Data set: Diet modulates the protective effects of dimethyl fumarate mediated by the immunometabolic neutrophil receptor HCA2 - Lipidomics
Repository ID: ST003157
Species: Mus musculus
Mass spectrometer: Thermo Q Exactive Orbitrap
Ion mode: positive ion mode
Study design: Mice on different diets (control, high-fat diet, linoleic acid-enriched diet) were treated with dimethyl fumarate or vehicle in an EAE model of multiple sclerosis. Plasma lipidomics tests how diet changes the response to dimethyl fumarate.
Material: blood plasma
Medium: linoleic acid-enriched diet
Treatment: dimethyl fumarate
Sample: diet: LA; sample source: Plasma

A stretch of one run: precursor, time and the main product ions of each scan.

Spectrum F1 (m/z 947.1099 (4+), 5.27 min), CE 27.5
263.5266 -> I=9;
283.1759 -> I=10;
290.2925 -> I=8;
307.2630 -> I=8;
309.2797 -> I=100;
310.2852 -> I=17;
353.5428 -> I=10;
426.1864 -> I=11;
619.8143 -> I=10;
696.5025 -> I=11;
1210.9489 -> I=11;
2724.1743 -> I=11;
2778.8708 -> I=14

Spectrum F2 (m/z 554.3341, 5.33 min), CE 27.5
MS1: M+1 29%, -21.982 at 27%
73.8931 -> I=13;
82.0019 -> I=15;
91.9517 -> I=77;
124.9382 -> I=30;
142.9394 -> I=56;
143.9396 -> I=14;
165.1120 -> I=14;
167.9811 -> I=23;
177.8369 -> I=14;
180.1371 -> I=15;
185.9908 -> I=100;
324.9763 -> I=15;
479.2566 -> I=17;
487.9788 -> I=15;
508.3200 -> I=19;
508.4061 -> I=21;
528.7179 -> I=16;
554.3329 -> I=50

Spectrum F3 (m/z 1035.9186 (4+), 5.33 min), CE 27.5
299.7287 -> I=9;
309.2788 -> I=100;
310.2856 -> I=14;
332.4824 -> I=9;
342.4417 -> I=10;
459.2818 -> I=12;
488.6750 -> I=11;
575.9608 -> I=11;
874.1879 -> I=15;
2560.9036 -> I=17

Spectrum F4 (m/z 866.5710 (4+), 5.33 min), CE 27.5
249.6583 -> I=6;
283.1736 -> I=8;
307.2663 -> I=7;
309.2796 -> I=100;
310.2824 -> I=15;
315.1472 -> I=7;
333.4495 -> I=7;
444.8479 -> I=7;
508.4513 -> I=15;
1711.7135 -> I=10;
2436.0325 -> I=13

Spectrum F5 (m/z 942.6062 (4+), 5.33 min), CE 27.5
309.2796 -> I=95;
322.6595 -> I=14;
470.5682 -> I=14;
474.6387 -> I=14;
496.1621 -> I=17;
942.6098 -> I=100;
1867.3762 -> I=18;
2738.5923 -> I=24;
2888.0908 -> I=20

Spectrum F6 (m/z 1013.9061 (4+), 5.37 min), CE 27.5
283.1758 -> I=6;
304.5022 -> I=6;
309.2798 -> I=100;
310.2838 -> I=26;
356.1544 -> I=6;
496.5230 -> I=8;
508.0650 -> I=8;
672.3132 -> I=8;
674.5878 -> I=7;
1214.7965 -> I=8;
1469.0858 -> I=9;
2000.6593 -> I=10

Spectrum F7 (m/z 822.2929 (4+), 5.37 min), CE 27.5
244.3261 -> I=8;
283.2682 -> I=9;
307.2638 -> I=13;
309.2790 -> I=100;
310.2842 -> I=20;
368.2584 -> I=10;
420.9320 -> I=11;
465.0672 -> I=9;
508.3692 -> I=13;
536.0529 -> I=11;
600.2529 -> I=10;
1210.2727 -> I=11;
1263.2173 -> I=12;
1335.7877 -> I=13;
1421.2107 -> I=12;
1433.7472 -> I=14;
1439.0415 -> I=12

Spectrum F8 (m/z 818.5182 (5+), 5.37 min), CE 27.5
283.2670 -> I=8;
309.2796 -> I=100;
310.2847 -> I=14;
312.6561 -> I=7;
477.9688 -> I=11;
648.2004 -> I=9;
800.4536 -> I=10;
874.0825 -> I=10;
1525.5903 -> I=13

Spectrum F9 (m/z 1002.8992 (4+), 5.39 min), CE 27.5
309.2793 -> I=100;
310.2841 -> I=22;
327.2021 -> I=7;
329.9879 -> I=5;
351.8976 -> I=4;
371.2267 -> I=6;
508.1854 -> I=6;
793.7066 -> I=6;
1232.4976 -> I=7;
2955.4639 -> I=8

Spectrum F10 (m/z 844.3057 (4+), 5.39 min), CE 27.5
253.9248 -> I=5;
307.2656 -> I=8;
309.2792 -> I=100;
310.2837 -> I=15;
517.8008 -> I=7;
595.2485 -> I=6;
612.2145 -> I=6;
661.4756 -> I=9;
679.6701 -> I=7;
1165.5114 -> I=7;
1579.6302 -> I=8

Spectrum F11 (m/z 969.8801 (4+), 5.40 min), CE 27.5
283.1753 -> I=6;
309.2791 -> I=100;
310.2834 -> I=17;
371.2286 -> I=7;
508.3240 -> I=9;
581.9487 -> I=6;
1136.3823 -> I=8

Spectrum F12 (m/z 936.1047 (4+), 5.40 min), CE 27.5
309.2797 -> I=100;
310.2826 -> I=16;
396.2667 -> I=7;
403.6085 -> I=6;
508.0939 -> I=7;
689.4701 -> I=7;
819.5011 -> I=8;
832.6277 -> I=9;
1975.0718 -> I=8;
2165.6184 -> I=8;
3396.2666 -> I=10

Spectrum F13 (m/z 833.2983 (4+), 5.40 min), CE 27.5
285.8659 -> I=5;
307.2611 -> I=5;
309.2795 -> I=100;
310.2809 -> I=26;
352.2929 -> I=5;
370.2365 -> I=5;
417.3329 -> I=7;
508.3879 -> I=10;
622.3266 -> I=6;
826.5940 -> I=7;
871.7745 -> I=9;
920.8569 -> I=9

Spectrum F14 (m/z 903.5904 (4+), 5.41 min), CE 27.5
293.8950 -> I=7;
301.2964 -> I=7;
309.2795 -> I=100;
310.2849 -> I=10;
490.6292 -> I=9;
589.0492 -> I=11;
957.4170 -> I=10;
1040.8013 -> I=11;
1283.4917 -> I=10;
1766.0054 -> I=12;
2623.3701 -> I=13;
2657.2268 -> I=13

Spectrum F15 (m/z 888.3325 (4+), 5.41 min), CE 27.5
309.2795 -> I=100;
310.0701 -> I=8;
310.2829 -> I=23;
1142.5732 -> I=11;
1744.3232 -> I=11;
2020.2258 -> I=11

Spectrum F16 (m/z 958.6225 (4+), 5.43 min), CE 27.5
283.1737 -> I=5;
309.2792 -> I=100;
310.2824 -> I=19;
327.2025 -> I=5;
706.1199 -> I=5;
2402.2202 -> I=6

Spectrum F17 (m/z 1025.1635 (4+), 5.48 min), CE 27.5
309.2794 -> I=100;
310.2818 -> I=23;
515.9747 -> I=10;
1592.1649 -> I=11;
1600.3286 -> I=12;
1827.0249 -> I=11;
1922.3766 -> I=11

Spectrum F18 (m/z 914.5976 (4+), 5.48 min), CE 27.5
309.2795 -> I=100;
310.2837 -> I=22;
523.6064 -> I=7;
584.1627 -> I=7;
624.6889 -> I=7;
899.1568 -> I=8;
2026.6981 -> I=8

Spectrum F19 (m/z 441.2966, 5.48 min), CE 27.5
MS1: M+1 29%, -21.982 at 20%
64.0194 -> I=11;
91.9496 -> I=49;
101.0707 -> I=12;
137.0985 -> I=13;
441.2964 -> I=100

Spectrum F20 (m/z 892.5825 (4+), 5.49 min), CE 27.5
254.5167 -> I=9;
301.1484 -> I=8;
309.2796 -> I=100;
325.9512 -> I=9;
340.5923 -> I=9;
422.3163 -> I=10;
508.4471 -> I=19;
638.3997 -> I=11;
641.6088 -> I=14;
918.2262 -> I=12;
919.4062 -> I=11;
935.6472 -> I=12;
3191.1982 -> I=15

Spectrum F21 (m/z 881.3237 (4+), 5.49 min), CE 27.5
309.2801 -> I=100;
310.2834 -> I=25;
396.8642 -> I=16;
448.0283 -> I=19;
577.4802 -> I=20;
599.2776 -> I=19;
602.6157 -> I=19;
2702.2598 -> I=28

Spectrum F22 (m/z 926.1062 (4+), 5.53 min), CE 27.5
283.1761 -> I=6;
303.5961 -> I=6;
306.4432 -> I=6;
309.2794 -> I=100;
310.2840 -> I=17;
364.0310 -> I=6;
371.2311 -> I=6;
373.7422 -> I=6;
991.9218 -> I=8;
1226.8239 -> I=7;
1336.0413 -> I=8;
1874.2686 -> I=9;
2257.0215 -> I=8;
3129.9077 -> I=9

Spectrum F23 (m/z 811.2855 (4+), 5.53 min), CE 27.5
293.6856 -> I=5;
307.2646 -> I=8;
309.2794 -> I=100;
310.2825 -> I=20;
373.3837 -> I=5;
419.4351 -> I=5;
782.9624 -> I=6;
2028.7625 -> I=7;
3106.1448 -> I=8

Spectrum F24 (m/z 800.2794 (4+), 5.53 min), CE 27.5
231.3653 -> I=5;
283.2650 -> I=10;
308.4448 -> I=6;
309.2799 -> I=100;
310.2834 -> I=13;
370.5136 -> I=6;
479.9117 -> I=8;
553.0920 -> I=7;
2010.2834 -> I=9;
3063.3237 -> I=11

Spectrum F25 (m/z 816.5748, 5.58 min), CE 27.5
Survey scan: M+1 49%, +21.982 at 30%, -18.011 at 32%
86.0967 -> I=4;
89.0600 -> I=9;
91.9513 -> I=5;
133.0862 -> I=2;
184.0739 -> I=100;
309.2793 -> I=4;
565.0632 -> I=2

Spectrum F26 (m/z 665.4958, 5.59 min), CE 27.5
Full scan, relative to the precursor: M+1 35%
76.9793 -> I=11;
91.9524 -> I=45;
184.0744 -> I=41;
508.3420 -> I=20;
646.1380 -> I=14;
657.8731 -> I=13;
665.4954 -> I=100

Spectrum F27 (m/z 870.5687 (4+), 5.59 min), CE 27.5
309.2791 -> I=100;
310.2826 -> I=20;
881.1404 -> I=14;
883.1013 -> I=12;
2977.8738 -> I=14

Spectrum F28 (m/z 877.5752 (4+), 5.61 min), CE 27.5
309.2792 -> I=100;
310.2822 -> I=24;
473.1839 -> I=7;
495.2184 -> I=8;
525.2327 -> I=9;
534.3719 -> I=8;
557.3762 -> I=8;
1328.0286 -> I=12;
1384.7635 -> I=9;
1541.6313 -> I=9

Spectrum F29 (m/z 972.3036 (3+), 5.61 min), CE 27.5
307.2631 -> I=20;
309.2804 -> I=100;
371.7544 -> I=16;
381.4043 -> I=17;
508.3382 -> I=21;
648.2362 -> I=18;
676.2894 -> I=19;
1047.6846 -> I=25;
1248.2853 -> I=20;
2021.4680 -> I=23;
2095.0403 -> I=22

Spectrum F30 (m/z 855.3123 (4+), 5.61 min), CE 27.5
289.5786 -> I=5;
298.5853 -> I=5;
309.2794 -> I=100;
310.2835 -> I=12;
651.3853 -> I=14;
688.4133 -> I=7;
1504.4310 -> I=7;
1632.1836 -> I=7;
1985.1246 -> I=7;
2981.1289 -> I=8

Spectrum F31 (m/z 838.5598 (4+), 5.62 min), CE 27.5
283.2628 -> I=15;
309.2798 -> I=59;
310.2838 -> I=11;
490.6826 -> I=10;
557.2198 -> I=11;
572.7902 -> I=12;
607.4324 -> I=10;
655.4908 -> I=49;
660.1064 -> I=12;
724.6313 -> I=10;
779.4868 -> I=100;
838.5529 -> I=40;
1119.3816 -> I=13;
1727.0327 -> I=11;
1764.0669 -> I=13;
1973.1027 -> I=14;
2522.1396 -> I=12;
3350.4802 -> I=14

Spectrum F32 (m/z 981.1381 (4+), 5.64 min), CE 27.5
294.9922 -> I=6;
309.2794 -> I=100;
310.2833 -> I=22;
459.6559 -> I=6;
508.5164 -> I=12;
636.5991 -> I=7;
2625.1113 -> I=8;
2827.5691 -> I=10;
3178.8005 -> I=9

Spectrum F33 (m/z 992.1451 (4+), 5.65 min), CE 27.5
286.3047 -> I=6;
309.2796 -> I=100;
310.2838 -> I=21;
375.8941 -> I=7;
508.4804 -> I=12;
563.8785 -> I=8;
612.5586 -> I=8;
632.8184 -> I=10;
1308.3131 -> I=10;
1491.2642 -> I=10;
1580.4242 -> I=10;
1594.4645 -> I=9;
3055.0442 -> I=9

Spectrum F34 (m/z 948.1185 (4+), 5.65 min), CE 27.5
283.1779 -> I=4;
309.2796 -> I=100;
310.2826 -> I=25;
311.2856 -> I=5;
327.2023 -> I=9;
331.1769 -> I=4;
347.0802 -> I=4;
415.1348 -> I=5;
454.1698 -> I=4;
551.1345 -> I=4;
847.5513 -> I=5;
974.7197 -> I=5;
1099.9287 -> I=5;
1425.8895 -> I=5;
1546.5200 -> I=6;
1631.3783 -> I=5;
1999.6403 -> I=5

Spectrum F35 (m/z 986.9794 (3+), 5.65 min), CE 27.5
209.0873 -> I=12;
283.2642 -> I=13;
307.2652 -> I=36;
309.2807 -> I=100;
310.2835 -> I=19;
428.2828 -> I=12;
508.5026 -> I=17;
846.0807 -> I=15;
1588.9633 -> I=20;
1608.1056 -> I=19;
2200.8223 -> I=19

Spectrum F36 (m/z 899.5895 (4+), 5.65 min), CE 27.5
309.2796 -> I=100;
310.2828 -> I=17;
495.9929 -> I=6;
504.3176 -> I=6;
593.2133 -> I=6;
628.3502 -> I=8;
651.3905 -> I=7;
753.5776 -> I=8;
1186.6919 -> I=7;
1488.9922 -> I=9;
1830.7983 -> I=8;
2274.2285 -> I=8;
2706.0662 -> I=8

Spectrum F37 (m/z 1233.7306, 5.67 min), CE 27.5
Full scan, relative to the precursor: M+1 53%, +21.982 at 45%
91.9514 -> I=78;
103.0679 -> I=22;
115.0479 -> I=21;
125.0752 -> I=20;
126.0560 -> I=34;
144.0659 -> I=38;
186.0765 -> I=89;
204.0873 -> I=100;
274.0071 -> I=26;
320.9543 -> I=24;
366.1406 -> I=44;
702.6799 -> I=21

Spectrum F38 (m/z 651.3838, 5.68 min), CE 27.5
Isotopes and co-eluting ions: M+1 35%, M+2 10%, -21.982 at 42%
54.0799 -> I=3;
86.0970 -> I=3;
87.9560 -> I=4;
91.9526 -> I=15;
131.9796 -> I=4;
132.9873 -> I=6;
184.0741 -> I=45;
185.0777 -> I=17;
186.0785 -> I=7;
221.0047 -> I=5;
223.0192 -> I=5;
345.4131 -> I=3;
374.2789 -> I=4;
449.3610 -> I=4;
651.3860 -> I=100

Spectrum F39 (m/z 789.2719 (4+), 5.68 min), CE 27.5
244.9410 -> I=7;
247.8246 -> I=6;
247.8528 -> I=6;
275.3906 -> I=7;
309.2791 -> I=100;
310.2845 -> I=13;
610.4221 -> I=9;
653.3921 -> I=17;
832.3112 -> I=9;
1042.8749 -> I=10

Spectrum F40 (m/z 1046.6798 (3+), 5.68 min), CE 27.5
215.2502 -> I=10;
309.2800 -> I=100;
310.2841 -> I=16;
490.1752 -> I=12;
1656.3087 -> I=19;
2064.2935 -> I=18

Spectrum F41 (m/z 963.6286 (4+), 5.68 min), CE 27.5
283.2649 -> I=24;
309.2796 -> I=100;
310.2842 -> I=15;
584.9109 -> I=19;
783.5057 -> I=46;
1117.0194 -> I=24;
1524.3735 -> I=21;
2153.2737 -> I=29

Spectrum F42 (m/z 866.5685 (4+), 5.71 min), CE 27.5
309.2794 -> I=100;
310.2838 -> I=18;
440.5092 -> I=8;
467.0411 -> I=6;
508.5546 -> I=7;
784.5083 -> I=18;
798.4765 -> I=22;
808.5194 -> I=10

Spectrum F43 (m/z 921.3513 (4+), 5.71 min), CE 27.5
272.0045 -> I=9;
283.3433 -> I=9;
296.6308 -> I=12;
309.2797 -> I=100;
310.2837 -> I=19;
429.2429 -> I=13;
446.2381 -> I=13;
594.6481 -> I=13;
784.4846 -> I=14;
785.5154 -> I=32;
1394.4928 -> I=15;
1499.1836 -> I=14

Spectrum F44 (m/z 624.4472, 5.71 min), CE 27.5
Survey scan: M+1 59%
91.9502 -> I=100;
165.0919 -> I=54;
176.9866 -> I=25;
273.0158 -> I=26;
363.8201 -> I=31;
513.0935 -> I=28

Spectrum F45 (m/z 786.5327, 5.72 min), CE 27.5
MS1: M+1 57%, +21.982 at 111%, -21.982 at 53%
89.0605 -> I=19;
91.9530 -> I=32;
118.9147 -> I=7;
133.0865 -> I=12;
148.0044 -> I=76;
172.9524 -> I=7;
184.0739 -> I=100;
309.2799 -> I=18;
502.2615 -> I=16;
584.9158 -> I=8

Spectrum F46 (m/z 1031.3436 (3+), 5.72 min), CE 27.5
270.1959 -> I=13;
307.2639 -> I=21;
309.2796 -> I=100;
310.2821 -> I=22;
386.4559 -> I=14;
514.6983 -> I=15;
594.1354 -> I=16;
625.4854 -> I=18;
783.5071 -> I=22;
1737.0535 -> I=22;
1751.9373 -> I=20;
2335.6438 -> I=23;
2630.8669 -> I=21

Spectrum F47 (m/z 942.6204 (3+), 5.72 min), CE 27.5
208.1963 -> I=13;
229.3382 -> I=11;
309.2811 -> I=100;
1651.3713 -> I=20;
2151.2419 -> I=17

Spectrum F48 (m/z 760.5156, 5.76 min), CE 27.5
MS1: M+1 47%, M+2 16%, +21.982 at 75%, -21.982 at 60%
148.0044 -> I=100;
184.0738 -> I=5;
395.2568 -> I=4;
484.2506 -> I=4;
502.2613 -> I=19;
520.2708 -> I=4

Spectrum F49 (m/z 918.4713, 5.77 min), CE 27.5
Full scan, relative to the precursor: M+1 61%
86.9439 -> I=6;
87.0442 -> I=5;
89.0600 -> I=11;
91.9482 -> I=3;
91.9532 -> I=7;
133.0867 -> I=8;
203.8468 -> I=3;
292.8795 -> I=3;
309.2793 -> I=9;
543.4740 -> I=3;
698.6981 -> I=3;
782.3621 -> I=6;
782.5007 -> I=100

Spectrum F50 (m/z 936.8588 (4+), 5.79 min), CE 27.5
280.8595 -> I=6;
283.2651 -> I=7;
309.2800 -> I=100;
310.2820 -> I=19;
363.8050 -> I=8;
401.1201 -> I=7;
508.4141 -> I=10;
777.9965 -> I=9;
783.5037 -> I=23

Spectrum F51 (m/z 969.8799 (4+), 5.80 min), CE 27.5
309.2802 -> I=100;
310.2845 -> I=18;
415.2589 -> I=11;
424.0169 -> I=9;
462.2164 -> I=7;
561.7810 -> I=7;
583.9539 -> I=10;
782.5040 -> I=15;
1027.8406 -> I=10;
1321.7985 -> I=10

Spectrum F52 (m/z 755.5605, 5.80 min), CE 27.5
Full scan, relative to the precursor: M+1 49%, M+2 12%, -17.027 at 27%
72.9800 -> I=41;
89.0605 -> I=58;
91.9495 -> I=100;
91.9547 -> I=52;
251.2500 -> I=43;
281.0145 -> I=35;
347.7218 -> I=43;
634.5944 -> I=41;
638.5543 -> I=45;
666.3864 -> I=47

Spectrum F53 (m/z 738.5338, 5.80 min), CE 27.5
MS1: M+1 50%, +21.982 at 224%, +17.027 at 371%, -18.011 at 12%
70.9522 -> I=20;
85.9373 -> I=22;
89.0603 -> I=36;
91.9528 -> I=100;
154.8607 -> I=22;
282.9134 -> I=24;
309.2794 -> I=37;
336.0713 -> I=25;
454.7123 -> I=29;
487.4329 -> I=57;
489.9412 -> I=26;
508.0295 -> I=54;
540.6852 -> I=26;
696.9310 -> I=30

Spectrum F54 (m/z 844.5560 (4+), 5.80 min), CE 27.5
297.3705 -> I=4;
309.2794 -> I=100;
310.2842 -> I=19;
315.5398 -> I=4;
394.7056 -> I=5;
414.4737 -> I=5;
508.3364 -> I=8;
661.4844 -> I=15;
785.4785 -> I=12;
1597.2062 -> I=10;
2035.6128 -> I=8

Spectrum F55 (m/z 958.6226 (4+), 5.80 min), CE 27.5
307.2643 -> I=7;
308.2668 -> I=5;
309.2794 -> I=100;
310.2840 -> I=16;
507.2874 -> I=5;
584.5939 -> I=5;
775.6923 -> I=5;
787.3131 -> I=5;
918.3757 -> I=5;
929.6852 -> I=7;
2625.8860 -> I=8

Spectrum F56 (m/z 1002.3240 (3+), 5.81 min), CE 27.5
225.0922 -> I=6;
255.7977 -> I=6;
309.2797 -> I=100;
310.2839 -> I=17;
445.8284 -> I=6;
784.5087 -> I=10;
2029.0350 -> I=8

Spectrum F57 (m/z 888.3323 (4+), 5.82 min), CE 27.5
288.0010 -> I=8;
309.2792 -> I=100;
310.2838 -> I=13;
447.1452 -> I=10;
1178.5953 -> I=12;
1704.5914 -> I=12;
2718.2537 -> I=13

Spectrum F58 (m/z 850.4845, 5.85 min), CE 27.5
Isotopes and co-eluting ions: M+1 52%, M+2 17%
86.9441 -> I=7;
87.0444 -> I=5;
89.0599 -> I=15;
91.9491 -> I=17;
91.9556 -> I=8;
133.0864 -> I=9;
184.0751 -> I=6;
309.2805 -> I=8;
318.2256 -> I=3;
361.8894 -> I=4;
379.9990 -> I=4;
395.4790 -> I=3;
517.7401 -> I=4;
543.7819 -> I=4;
674.4789 -> I=4;
682.4986 -> I=4;
780.3507 -> I=4;
782.5009 -> I=100

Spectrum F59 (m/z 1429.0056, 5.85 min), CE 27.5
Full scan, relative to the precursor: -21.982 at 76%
109.9677 -> I=62;
202.9992 -> I=56;
214.8309 -> I=64;
221.2091 -> I=73;
223.8807 -> I=73;
278.2699 -> I=61;
304.1483 -> I=62;
347.2060 -> I=63;
440.4412 -> I=79;
486.4265 -> I=100;
610.4272 -> I=81;
699.9399 -> I=90

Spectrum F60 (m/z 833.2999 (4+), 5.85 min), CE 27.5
263.7703 -> I=5;
309.2796 -> I=100;
310.2828 -> I=14;
508.6378 -> I=7;
519.2432 -> I=6;
639.3711 -> I=6;
674.4628 -> I=7;
1003.6825 -> I=8;
1871.5502 -> I=10
